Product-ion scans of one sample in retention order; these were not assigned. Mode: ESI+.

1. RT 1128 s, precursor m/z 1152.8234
675.4752(1.00)
657.4556(0.56)
661.4687(0.31)
1134.9407(0.27)
643.4573(0.15)
639.4547(0.06)
606.4691(0.05)
987.8291(0.05)
969.8240(0.03)

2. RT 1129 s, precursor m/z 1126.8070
661.4697(1.00)
643.5092(0.56)
675.4708(0.37)
1108.9353(0.29)
657.4625(0.20)
625.4362(0.06)
962.0294(0.06)
592.4719(0.05)
943.9240(0.03)

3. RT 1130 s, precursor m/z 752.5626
734.7515(1.00)
611.6143(0.53)
184.0035(0.49)
733.7556(0.20)
735.7124(0.11)
694.6615(0.11)
639.6314(0.11)
466.4536(0.10)
572.5270(0.10)
526.4666(0.08)
716.8693(0.08)
638.6470(0.07)
720.8604(0.07)
692.6905(0.05)
514.3708(0.05)
716.1481(0.04)
620.7377(0.03)
717.6757(0.03)
706.9730(0.03)
448.4396(0.03)
590.6311(0.03)
496.3809(0.03)

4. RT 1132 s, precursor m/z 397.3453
261.2304(1.00)
379.4345(0.26)
163.0862(0.20)
177.1427(0.12)
175.0682(0.08)
339.3010(0.08)
161.0661(0.08)
149.1574(0.07)
135.0724(0.07)
271.1350(0.07)
191.1311(0.06)
275.3267(0.06)
315.2988(0.05)
189.1395(0.05)
301.3393(0.05)
257.2280(0.04)
203.1951(0.04)
313.2795(0.04)
109.1270(0.04)
205.2244(0.04)
217.1714(0.04)
243.2698(0.03)
137.1795(0.03)
253.2202(0.03)
121.1274(0.03)
299.2317(0.03)

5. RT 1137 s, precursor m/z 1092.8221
627.4717(1.00)
609.4620(0.43)
1074.9050(0.27)
641.5284(0.08)
591.4873(0.05)
961.8232(0.04)
623.5319(0.04)
558.4373(0.04)
645.4287(0.03)

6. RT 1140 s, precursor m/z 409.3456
391.3490(1.00)
273.1732(0.84)
271.1241(0.63)
325.2210(0.53)
189.1051(0.49)
269.1154(0.45)
351.2652(0.34)
133.0029(0.34)
311.2217(0.24)
173.0281(0.19)
203.0400(0.18)
285.1211(0.16)
217.0669(0.15)
175.0850(0.15)
409.3492(0.15)
253.1085(0.14)
307.2645(0.14)
215.1140(0.13)
297.2155(0.12)
163.1666(0.11)
293.1767(0.10)
177.0923(0.10)
373.3785(0.10)
255.1401(0.10)
147.0293(0.09)
201.1719(0.09)
149.0557(0.09)
191.1734(0.09)
283.2816(0.08)
243.1553(0.08)
109.0617(0.08)
257.2390(0.08)
313.3173(0.08)
229.1619(0.08)
299.2182(0.08)
390.4196(0.07)

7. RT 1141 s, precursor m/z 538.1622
283.0479(1.00)
417.0343(0.87)
281.0506(0.85)
282.0509(0.42)
149.0446(0.40)
301.0584(0.37)
299.0610(0.30)
147.0654(0.30)
343.0151(0.21)
300.0618(0.17)
221.0841(0.15)
416.0360(0.14)
328.9628(0.13)
505.1051(0.12)
415.0355(0.11)
223.0659(0.10)
151.0412(0.10)
149.0620(0.08)
341.0175(0.08)
346.9733(0.08)
361.0259(0.08)
342.0172(0.07)
326.9648(0.06)
150.0433(0.05)
225.0590(0.05)
327.9654(0.04)
222.0843(0.04)
148.0641(0.04)
344.9752(0.04)
359.0279(0.03)
224.0634(0.03)

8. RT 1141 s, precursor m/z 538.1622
521.1605(1.00)
505.1943(0.46)
520.1989(0.27)
283.0422(0.13)
281.0836(0.11)
504.2417(0.09)
282.0816(0.07)

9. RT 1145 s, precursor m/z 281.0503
263.2053(1.00)
266.9356(0.55)
225.1455(0.54)
264.1944(0.36)
262.1435(0.31)
245.2372(0.26)
192.9562(0.25)
183.1826(0.20)
179.0957(0.18)
217.2572(0.18)
249.0222(0.17)
199.1022(0.16)
169.2216(0.13)
142.0966(0.11)
265.1909(0.10)
98.1011(0.08)
165.0983(0.06)

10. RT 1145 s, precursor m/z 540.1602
283.0476(1.00)
419.0317(0.61)
301.0583(0.42)
285.0450(0.39)
284.0481(0.35)
149.0445(0.31)
281.0501(0.31)
282.0509(0.28)
147.0654(0.25)
151.0414(0.25)
417.0343(0.21)
149.0619(0.19)
418.0335(0.19)
303.0562(0.16)
302.0583(0.15)
330.9602(0.14)
328.9629(0.13)
343.0150(0.13)
345.0117(0.12)
299.0606(0.10)
223.0789(0.10)
300.0606(0.10)
150.0435(0.09)
225.0592(0.08)
329.9615(0.08)
221.0839(0.07)
348.9712(0.06)
346.9726(0.05)
361.0256(0.05)
344.0134(0.05)
507.1038(0.05)
148.0642(0.05)
347.9747(0.04)
222.0846(0.04)
363.0228(0.04)
224.0796(0.03)

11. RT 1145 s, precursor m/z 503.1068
281.0504(1.00)
149.0446(0.73)
147.0654(0.58)
415.0358(0.47)
299.0611(0.42)
326.9651(0.38)
341.0170(0.29)
221.0840(0.25)
344.9758(0.24)
359.0277(0.10)
239.0947(0.05)
167.0552(0.04)

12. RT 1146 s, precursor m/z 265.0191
247.2347(1.00)
109.1160(0.27)
195.1903(0.18)
255.9588(0.12)
127.0373(0.09)
178.1414(0.05)
135.1786(0.05)
155.0233(0.05)

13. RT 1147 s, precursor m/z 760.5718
184.0731(1.00)
185.0767(0.23)
186.0773(0.09)
498.3782(0.06)

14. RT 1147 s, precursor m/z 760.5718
184.0177(1.00)
185.0581(0.23)
498.4072(0.22)
480.4689(0.12)
185.9662(0.07)
500.4324(0.06)
496.4513(0.06)
742.6395(0.05)

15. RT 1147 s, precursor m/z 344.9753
327.3470(1.00)
289.2039(0.84)
309.0372(0.57)
326.6788(0.45)
275.0535(0.28)
123.1612(0.24)
317.3707(0.21)
172.1914(0.20)
274.2393(0.20)
105.1384(0.19)
313.0856(0.16)
187.1866(0.14)
331.1149(0.14)
149.1223(0.11)
124.1509(0.10)
329.9045(0.08)
223.0410(0.07)
329.1397(0.05)
179.1454(0.04)

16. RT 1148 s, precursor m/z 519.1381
503.1200(1.00)
281.0942(0.62)
299.0116(0.10)
500.5931(0.05)
501.6048(0.05)
264.2132(0.04)

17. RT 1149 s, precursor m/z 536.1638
281.0507(1.00)
415.0362(0.41)
299.0613(0.38)
149.0447(0.30)
147.0655(0.23)
341.0176(0.15)
326.9656(0.14)
221.0843(0.13)
344.9760(0.09)
223.0634(0.09)
359.0282(0.06)

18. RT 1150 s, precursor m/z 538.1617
283.0478(1.00)
281.0506(0.87)
417.0342(0.69)
149.0447(0.48)
301.0583(0.40)
282.0510(0.40)
147.0654(0.36)
299.0612(0.33)
343.0153(0.20)
328.9628(0.19)
300.0617(0.15)
221.0839(0.14)
151.0414(0.13)
346.9735(0.12)
416.0355(0.11)
223.0651(0.11)
341.0174(0.09)
415.0360(0.09)
149.0618(0.09)
361.0251(0.07)
326.9662(0.07)
225.0590(0.06)
342.0175(0.06)
505.1039(0.06)
150.0434(0.05)
327.9646(0.05)
222.0843(0.04)
344.9763(0.04)
167.0552(0.03)
148.0639(0.03)

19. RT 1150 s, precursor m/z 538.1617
521.1843(1.00)
505.1520(0.45)
283.0354(0.12)
281.0543(0.09)
520.4984(0.09)
282.0294(0.05)
504.3141(0.03)

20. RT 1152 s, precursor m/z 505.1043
283.0477(1.00)
149.0446(0.99)
281.0504(0.80)
147.0653(0.79)
417.0337(0.73)
328.9626(0.46)
301.0579(0.36)
221.0839(0.32)
346.9734(0.29)
282.0505(0.28)
343.0150(0.28)
151.0414(0.28)
149.0618(0.26)
299.0607(0.24)
326.9655(0.19)
300.0616(0.14)
361.0261(0.14)
223.0799(0.13)
262.2521(0.13)
327.9685(0.13)
344.9758(0.11)
222.0857(0.11)
150.0436(0.11)
341.0179(0.09)
415.0322(0.09)
148.0642(0.08)
345.9770(0.07)
167.0547(0.05)
416.0423(0.05)
239.0949(0.05)
359.0312(0.05)
241.0882(0.04)
107.0702(0.04)

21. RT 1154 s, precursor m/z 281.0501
263.2749(1.00)
225.0782(0.46)
245.2501(0.26)
123.1096(0.24)
139.0688(0.21)
205.1500(0.16)
165.0592(0.15)
83.0797(0.15)
265.0016(0.15)
184.1097(0.14)
121.1324(0.14)
161.0291(0.14)
263.9665(0.12)
220.7745(0.08)
151.1244(0.08)
125.0317(0.08)
133.0645(0.07)
266.8668(0.07)
173.0729(0.06)
224.0719(0.06)
155.1484(0.06)
175.1623(0.05)
180.0952(0.05)
105.1174(0.05)

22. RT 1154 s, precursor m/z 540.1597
283.0477(1.00)
419.0319(0.61)
285.0452(0.42)
301.0581(0.40)
149.0446(0.33)
284.0485(0.33)
281.0506(0.29)
282.0510(0.28)
147.0654(0.26)
151.0414(0.25)
417.0337(0.24)
149.0620(0.18)
418.0333(0.17)
303.0562(0.15)
343.0146(0.14)
302.0588(0.14)
345.0117(0.12)
300.0614(0.12)
223.0798(0.12)
330.9599(0.11)
328.9623(0.11)
299.0607(0.10)
346.9725(0.09)
150.0435(0.08)
225.0594(0.08)
221.0845(0.07)
329.9634(0.07)
344.0158(0.07)
507.1044(0.06)
348.9705(0.06)
361.0256(0.06)
148.0637(0.05)
363.0222(0.05)
222.0847(0.04)
347.9748(0.03)

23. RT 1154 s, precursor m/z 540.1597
523.1828(1.00)
507.1402(0.40)
283.0621(0.11)
522.2440(0.09)
284.0629(0.05)
285.0978(0.05)
506.2741(0.04)

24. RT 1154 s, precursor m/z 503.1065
281.0506(1.00)
149.0446(0.66)
147.0654(0.55)
415.0361(0.47)
326.9653(0.41)
299.0612(0.37)
221.0841(0.26)
341.0174(0.25)
344.9760(0.23)
359.0276(0.11)
239.0944(0.05)
167.0554(0.04)

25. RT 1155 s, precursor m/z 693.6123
352.2728(1.00)
411.3614(0.22)
184.0183(0.17)
380.3338(0.12)
366.3836(0.11)
353.2571(0.08)
675.6783(0.08)
370.3167(0.07)
634.5956(0.05)

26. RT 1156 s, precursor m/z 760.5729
184.0731(1.00)
185.0767(0.24)
186.0774(0.10)
500.3940(0.04)
129.1019(0.04)
496.3625(0.03)

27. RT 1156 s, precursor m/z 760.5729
184.0450(1.00)
536.4514(0.34)
185.0144(0.26)
500.4504(0.22)
635.6945(0.19)
496.4827(0.13)
518.4021(0.11)
742.8643(0.11)
393.3579(0.10)
186.0356(0.10)
498.4963(0.08)
478.4946(0.07)
482.4594(0.07)
411.3753(0.05)
702.8308(0.04)
741.9384(0.03)

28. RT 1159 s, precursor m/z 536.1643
281.0508(1.00)
299.0615(0.41)
415.0363(0.41)
149.0448(0.30)
147.0656(0.23)
341.0177(0.15)
326.9657(0.14)
221.0844(0.12)
344.9763(0.09)
223.0634(0.08)
359.0284(0.06)
263.2560(0.05)
262.2524(0.04)

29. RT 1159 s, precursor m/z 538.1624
283.0478(1.00)
281.0505(0.90)
417.0343(0.70)
149.0446(0.46)
282.0511(0.42)
147.0653(0.40)
301.0583(0.39)
299.0612(0.33)
343.0147(0.22)
328.9625(0.18)
300.0615(0.16)
221.0839(0.15)
151.0412(0.12)
223.0650(0.11)
346.9730(0.11)
149.0621(0.10)
415.0349(0.10)
416.0356(0.10)
341.0176(0.08)
326.9640(0.07)
225.0590(0.07)
361.0262(0.06)
327.9639(0.06)
505.1046(0.06)
344.9742(0.05)
342.0175(0.05)
150.0436(0.04)
222.0840(0.03)

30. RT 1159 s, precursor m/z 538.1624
521.1009(1.00)
505.0931(0.42)
283.0144(0.11)
281.0390(0.08)
282.0226(0.04)

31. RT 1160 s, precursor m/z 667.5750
649.7084(1.00)
650.6473(0.42)
648.7485(0.18)
401.3569(0.12)
632.7073(0.11)
324.2800(0.10)
386.3766(0.10)
403.4501(0.10)
384.4373(0.09)
631.6855(0.07)
250.2596(0.05)
352.4146(0.04)

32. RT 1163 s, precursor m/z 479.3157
461.4743(1.00)
447.4305(0.41)
460.7811(0.15)
423.2809(0.08)
465.4935(0.06)
419.4576(0.05)
470.2748(0.03)

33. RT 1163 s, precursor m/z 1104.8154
1104.9364(1.00)
1104.1111(0.80)

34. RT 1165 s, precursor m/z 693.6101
350.3929(1.00)
366.4002(0.40)
352.3944(0.40)
380.4077(0.35)
409.4520(0.21)
351.3791(0.20)
634.6785(0.11)
676.8244(0.10)
184.0949(0.09)
425.4821(0.09)
381.3919(0.09)
367.4138(0.09)
410.4577(0.06)
368.3676(0.06)
635.7600(0.04)

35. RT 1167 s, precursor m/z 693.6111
693.6132(1.00)
184.0731(0.24)
350.2683(0.19)
409.3420(0.04)
116.0703(0.04)
380.3156(0.04)
366.2998(0.04)
352.2841(0.03)
185.0767(0.03)
368.2794(0.01)
152.0565(0.01)
439.3892(0.01)
425.3730(0.01)
411.3578(0.01)

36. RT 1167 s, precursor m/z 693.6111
350.3063(1.00)
184.0565(0.38)
380.3607(0.25)
366.3587(0.23)
409.3997(0.19)
352.3256(0.16)
675.7290(0.09)
351.3083(0.07)
538.5717(0.07)
368.3455(0.06)
634.6564(0.05)
674.7835(0.05)
425.4579(0.04)
439.4442(0.04)
411.4408(0.04)
185.0161(0.04)

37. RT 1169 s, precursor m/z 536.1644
281.0504(1.00)
299.0611(0.38)
415.0358(0.32)
149.0446(0.30)
147.0654(0.23)
326.9652(0.16)
341.0171(0.15)
221.0839(0.12)
344.9759(0.11)
223.0632(0.08)
359.0276(0.06)
263.2556(0.06)
262.2524(0.04)
264.2684(0.03)

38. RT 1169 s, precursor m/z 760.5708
184.0730(1.00)
185.0767(0.24)
498.3782(0.09)
186.0773(0.09)

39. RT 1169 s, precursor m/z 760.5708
498.4352(1.00)
184.0085(0.94)
480.4182(0.39)
185.0133(0.27)
500.4100(0.13)
742.8115(0.13)
186.0703(0.12)
496.3571(0.06)
702.8412(0.05)
499.4953(0.04)
482.4721(0.04)
536.4568(0.03)

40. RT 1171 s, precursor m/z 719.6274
719.6288(1.00)
184.0731(0.20)
378.2995(0.13)
437.3727(0.03)
185.0768(0.02)
116.0703(0.02)
350.2684(0.02)
396.3093(0.01)

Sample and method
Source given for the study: soil microbial community
Mass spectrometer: LTQ Orbitrap Velos Pro
Preparation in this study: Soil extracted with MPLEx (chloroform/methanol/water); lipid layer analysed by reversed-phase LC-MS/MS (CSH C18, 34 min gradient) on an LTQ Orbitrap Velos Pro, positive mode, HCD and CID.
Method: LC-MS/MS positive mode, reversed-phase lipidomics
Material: arid grassland soil
Time: 20 min after wet-up
Treatment: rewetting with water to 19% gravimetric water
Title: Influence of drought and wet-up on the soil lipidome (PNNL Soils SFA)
